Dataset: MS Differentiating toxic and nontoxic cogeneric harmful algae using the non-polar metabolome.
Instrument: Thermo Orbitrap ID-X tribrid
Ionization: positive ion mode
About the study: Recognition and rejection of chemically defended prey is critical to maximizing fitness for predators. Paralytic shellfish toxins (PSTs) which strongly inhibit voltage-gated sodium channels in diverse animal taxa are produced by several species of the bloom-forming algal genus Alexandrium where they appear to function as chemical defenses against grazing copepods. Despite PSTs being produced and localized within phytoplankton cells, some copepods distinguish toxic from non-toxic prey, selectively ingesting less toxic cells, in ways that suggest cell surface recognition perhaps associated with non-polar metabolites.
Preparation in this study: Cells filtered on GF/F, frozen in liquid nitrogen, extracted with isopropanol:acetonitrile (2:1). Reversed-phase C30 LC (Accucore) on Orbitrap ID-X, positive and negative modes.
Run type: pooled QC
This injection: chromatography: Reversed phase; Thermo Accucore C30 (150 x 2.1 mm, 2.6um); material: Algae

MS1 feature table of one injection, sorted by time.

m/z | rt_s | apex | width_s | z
297.133 | 51 | 7.3e5 | 5 | -
355.175 | 51 | 7.0e5 | 7 | -
256.154 | 51 | 6.3e5 | 5 | -
522.364 | 51 | 6.0e5 | 2 | -
400.197 | 51 | 5.8e5 | 6 | -
179.107 | 51 | 5.8e5 | 7 | -
359.206 | 51 | 5.7e5 | 6 | -
183.102 | 51 | 5.6e5 | 7 | -
207.076 | 51 | 5.3e5 | 4 | -
360.238 | 51 | 4.6e6 | 9 | 1
376.233 | 51 | 3.8e6 | 6 | 1
404.264 | 51 | 3.7e6 | 10 | 1
374.217 | 51 | 3.6e6 | 7 | 1
404.228 | 51 | 2.7e6 | 6 | 1
316.175 | 51 | 2.7e6 | 6 | -
316.212 | 51 | 2.7e6 | 7 | -
460.254 | 51 | 1.8e6 | 8 | 1
372.202 | 51 | 1.7e6 | 7 | 1
416.228 | 51 | 1.7e6 | 8 | 1
301.165 | 51 | 1.5e6 | 4 | -
237.149 | 51 | 1.5e6 | 6 | -
446.238 | 51 | 1.4e6 | 7 | 1
376.197 | 51 | 1.3e6 | 7 | -
392.228 | 51 | 1.3e6 | 6 | -
388.197 | 51 | 1.2e6 | 6 | 1
334.186 | 51 | 1.1e6 | 7 | -
311.185 | 51 | 1.1e6 | 8 | -
295.154 | 51 | 8.3e5 | 6 | -
450.270 | 51 | 7.7e5 | 8 | -
357.191 | 51 | 7.7e5 | 6 | -
284.186 | 51 | 7.7e5 | 4 | -
193.122 | 51 | 7.6e5 | 4 | -
444.223 | 51 | 7.5e5 | 7 | -
462.233 | 51 | 7.4e5 | 4 | -
177.127 | 51 | 7.1e5 | 5 | -
414.212 | 51 | 6.8e5 | 7 | -
343.175 | 51 | 6.7e5 | 7 | -
426.249 | 51 | 6.5e5 | 10 | -
311.149 | 51 | 6.1e5 | 6 | -
520.275 | 51 | 5.8e5 | 3 | -
239.103 | 51 | 5.7e5 | 3 | -
229.143 | 51 | 5.4e5 | 5 | -
344.207 | 52 | 3.9e6 | 6 | 1
255.159 | 52 | 2.4e6 | 4 | 1
386.217 | 52 | 2.1e6 | 6 | 1
328.212 | 52 | 2.1e6 | 8 | -
400.233 | 52 | 2.1e6 | 8 | 1
430.243 | 52 | 2.1e6 | 8 | 1
297.170 | 52 | 1.5e6 | 8 | 1
448.254 | 52 | 1.3e6 | 12 | 1
327.180 | 52 | 1.3e6 | 5 | 1
341.196 | 52 | 1.2e6 | 9 | -
432.223 | 52 | 1.2e6 | 7 | -
370.222 | 52 | 1.2e6 | 8 | -
356.207 | 52 | 1.1e6 | 7 | 1
490.265 | 52 | 1.0e6 | 8 | 1
219.138 | 52 | 9.7e5 | 4 | -
434.275 | 52 | 9.7e5 | 12 | -
472.254 | 52 | 9.0e5 | 9 | 1
406.244 | 52 | 9.0e5 | 10 | -
442.244 | 52 | 8.6e5 | 8 | -
502.265 | 52 | 8.3e5 | 7 | -
387.166 | 52 | 7.3e5 | 4 | -
476.249 | 52 | 7.2e5 | 7 | -
195.138 | 52 | 7.1e5 | 6 | -
488.249 | 52 | 6.8e5 | 8 | -
290.196 | 52 | 6.7e5 | 5 | -
478.265 | 52 | 6.3e5 | 6 | -
279.159 | 52 | 6.2e5 | 8 | -
293.175 | 52 | 5.3e5 | 7 | -
402.249 | 52 | 3.4e6 | 11 | 1
358.222 | 52 | 3.3e6 | 6 | 1
300.217 | 52 | 3.0e6 | 4 | 1
418.244 | 52 | 3.0e6 | 8 | 1
362.217 | 52 | 2.1e6 | 7 | 1
299.185 | 52 | 1.8e6 | 4 | -
560.343 | 52 | 1.6e6 | 6 | 1
342.227 | 52 | 1.6e6 | 8 | 1
462.270 | 52 | 1.6e6 | 8 | 1
348.238 | 52 | 1.6e6 | 6 | 1
334.222 | 52 | 1.5e6 | 4 | -
420.259 | 52 | 1.3e6 | 12 | -
320.207 | 52 | 1.1e6 | 5 | -
313.165 | 52 | 1.0e6 | 6 | -
434.238 | 52 | 1.0e6 | 7 | 1
516.280 | 52 | 9.6e5 | 10 | -
428.228 | 52 | 9.4e5 | 8 | -
406.280 | 52 | 9.0e5 | 6 | -
458.238 | 52 | 8.3e5 | 7 | -
281.175 | 52 | 8.2e5 | 8 | -
398.254 | 52 | 8.0e5 | 13 | -
492.280 | 52 | 7.4e5 | 10 | -
371.206 | 52 | 7.3e5 | 6 | -
520.312 | 52 | 7.1e5 | 14 | -
534.291 | 52 | 7.0e5 | 8 | -
412.233 | 52 | 6.6e5 | 9 | -
369.191 | 52 | 6.4e5 | 7 | -
378.249 | 52 | 6.3e5 | 6 | -
309.227 | 52 | 6.0e5 | 3 | -
298.201 | 52 | 6.0e5 | 4 | -
378.212 | 52 | 5.7e5 | 7 | -
398.217 | 52 | 5.6e5 | 9 | -
420.223 | 52 | 5.6e5 | 7 | -
532.275 | 52 | 5.4e5 | 8 | -
446.275 | 53 | 2.8e6 | 8 | 1
372.238 | 53 | 2.8e6 | 8 | 1
283.154 | 53 | 1.7e6 | 8 | -
500.285 | 53 | 8.9e5 | 11 | -
325.165 | 53 | 8.5e5 | 7 | -
213.149 | 53 | 8.1e5 | 4 | -
339.180 | 53 | 8.0e5 | 8 | -
560.306 | 53 | 7.1e5 | 13 | -
258.206 | 53 | 6.1e5 | 3 | -
383.206 | 53 | 5.9e5 | 8 | -
344.243 | 54 | 3.0e6 | 7 | 1
444.259 | 54 | 2.0e6 | 10 | 1
414.249 | 54 | 2.0e6 | 10 | -
474.270 | 54 | 1.8e6 | 10 | 1
474.306 | 54 | 1.7e6 | 16 | -
370.259 | 54 | 1.6e6 | 9 | 1
364.233 | 54 | 1.5e6 | 7 | -
356.243 | 54 | 1.2e6 | 9 | 1
384.238 | 54 | 1.2e6 | 8 | 1
267.159 | 54 | 1.0e6 | 7 | -
504.280 | 54 | 9.5e5 | 10 | 1
362.254 | 54 | 7.2e5 | 10 | -
323.185 | 54 | 7.0e5 | 10 | -
546.291 | 54 | 6.2e5 | 9 | -
351.180 | 54 | 5.9e5 | 5 | -
388.233 | 54 | 4.2e6 | 7 | 1
314.233 | 54 | 3.9e6 | 4 | 1
416.264 | 54 | 3.1e6 | 12 | 1
269.175 | 54 | 2.8e6 | 4 | 1
171.149 | 54 | 2.4e6 | 3 | -
392.264 | 54 | 2.4e6 | 5 | 1
418.280 | 54 | 1.6e6 | 14 | -
488.285 | 54 | 1.5e6 | 10 | 1
486.270 | 54 | 1.0e6 | 9 | 1
233.154 | 54 | 9.7e5 | 4 | -
251.164 | 54 | 9.0e5 | 6 | -
313.201 | 54 | 7.0e5 | 8 | -
478.301 | 54 | 6.9e5 | 12 | -
345.272 | 54 | 6.8e5 | 3 | -
312.217 | 54 | 6.4e5 | 4 | -
574.322 | 54 | 6.3e5 | 12 | -
243.159 | 54 | 5.9e5 | 5 | -
207.138 | 54 | 5.6e5 | 8 | -
285.170 | 55 | 1.2e6 | 8 | -
532.312 | 55 | 1.1e6 | 12 | 1
530.296 | 55 | 8.4e5 | 12 | -
343.211 | 55 | 7.6e5 | 5 | -
440.264 | 55 | 5.3e5 | 13 | -
432.259 | 55 | 3.2e6 | 9 | 1
490.301 | 55 | 1.7e6 | 13 | 1
470.275 | 55 | 7.1e5 | 13 | -
388.269 | 56 | 3.3e6 | 11 | 1
432.296 | 56 | 2.5e6 | 9 | 1
372.274 | 56 | 2.4e6 | 11 | 1
400.269 | 56 | 2.0e6 | 10 | 1
358.259 | 56 | 1.8e6 | 13 | 1
428.264 | 56 | 1.5e6 | 12 | -
518.296 | 56 | 1.1e6 | 12 | 1
544.312 | 56 | 1.0e6 | 11 | 1
288.217 | 56 | 9.7e5 | 4 | -
227.164 | 56 | 9.4e5 | 4 | -
209.154 | 56 | 7.8e5 | 6 | -
272.222 | 56 | 7.8e5 | 4 | -
346.259 | 56 | 7.4e5 | 11 | -
295.190 | 56 | 6.3e5 | 10 | -
460.290 | 56 | 3.6e6 | 8 | 1
316.248 | 56 | 3.1e6 | 4 | 1
386.254 | 56 | 2.5e6 | 12 | 1
472.290 | 56 | 1.8e6 | 11 | 1
502.301 | 56 | 1.5e6 | 11 | -
271.190 | 56 | 1.4e6 | 4 | -
456.259 | 56 | 9.9e5 | 9 | -
398.290 | 56 | 9.2e5 | 14 | -
355.212 | 56 | 8.4e5 | 9 | -
562.322 | 56 | 8.0e5 | 13 | -
253.180 | 56 | 8.0e5 | 4 | -
302.233 | 56 | 7.5e5 | 4 | -
327.217 | 56 | 6.8e5 | 10 | -
464.285 | 56 | 6.0e5 | 11 | -
408.259 | 57 | 1.8e6 | 4 | 1
458.275 | 57 | 1.8e6 | 12 | 1
283.190 | 57 | 1.7e6 | 6 | 1
486.306 | 57 | 1.5e6 | 13 | 1
442.280 | 57 | 1.3e6 | 13 | 1
518.332 | 57 | 1.2e6 | 16 | 1
462.306 | 57 | 1.0e6 | 12 | 1
862.610 | 57 | 9.0e5 | 5 | -
906.636 | 57 | 8.5e5 | 4 | 1
528.317 | 57 | 8.2e5 | 9 | 1
534.327 | 57 | 7.9e5 | 12 | -
506.296 | 57 | 7.7e5 | 10 | -
360.274 | 57 | 6.6e5 | 9 | -
950.662 | 57 | 6.3e5 | 4 | 1
257.175 | 57 | 6.0e5 | 5 | -
451.165 | 57 | 5.8e5 | 3 | -
819.587 | 57 | 5.5e5 | 4 | -
